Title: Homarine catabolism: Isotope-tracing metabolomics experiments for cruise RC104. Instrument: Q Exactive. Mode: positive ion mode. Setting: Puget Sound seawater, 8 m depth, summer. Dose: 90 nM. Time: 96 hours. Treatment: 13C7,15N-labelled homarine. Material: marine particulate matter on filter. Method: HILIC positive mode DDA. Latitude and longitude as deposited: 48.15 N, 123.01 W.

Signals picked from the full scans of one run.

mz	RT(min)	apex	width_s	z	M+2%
179.0537	12.51	2.8e4	86	-	-
184.0298	12.51	1.7e4	11	-	-
249.1077	12.51	1.1e4	20	-	-
183.0787	12.51	9.8e3	10	-	-
185.0701	12.53	2.9e4	36	-	-
448.1653	12.53	1.3e4	16	-	-
186.9606	12.53	1.2e4	134	-	-
98.0716	12.53	1.0e4	127	-	-
254.0866	12.53	1.0e4	25	-	-
177.1061	12.53	8.9e3	12	-	-
217.1067	12.53	7.7e3	19	-	-
220.0813	12.55	1.0e4	29	-	-
705.1918	12.55	9.9e3	22	-	-
135.1015	12.55	8.8e3	33	-	-
315.0858	12.57	1.4e4	19	-	-
267.0770	12.57	1.1e4	29	-	-
141.0062	12.57	1.0e4	36	-	-
305.1814	12.57	8.6e3	18	-	-
361.1526	12.57	8.3e3	16	-	-
290.1454	12.57	8.2e3	11	-	-
217.0680	12.59	1.2e4	10	-	-
137.9801	12.59	1.2e4	23	-	-
281.0569	12.59	1.2e4	33	-	-
123.3941	12.59	1.0e4	19	-	-
322.0365	12.59	1.0e4	33	-	-
126.0348	12.59	9.6e3	14	-	-
243.2063	12.59	9.2e3	16	-	-
167.0429	12.59	8.7e3	7	-	-
122.6880	12.59	8.6e3	14	-	-
206.0550	12.62	2.5e4	36	-	-
128.9534	12.62	8.7e3	6	-	-
129.1022	12.62	8.2e3	23	-	-
185.0258	12.62	8.0e3	27	-	-
258.0819	12.64	3.8e4	18	-	-
299.1083	12.64	2.8e4	15	-	-
187.1439	12.64	1.4e4	30	-	-
276.1186	12.64	1.4e4	23	-	-
205.0816	12.64	1.2e4	26	-	-
685.2576	12.64	1.1e4	32	-	-
99.0406	12.64	9.2e3	11	-	-
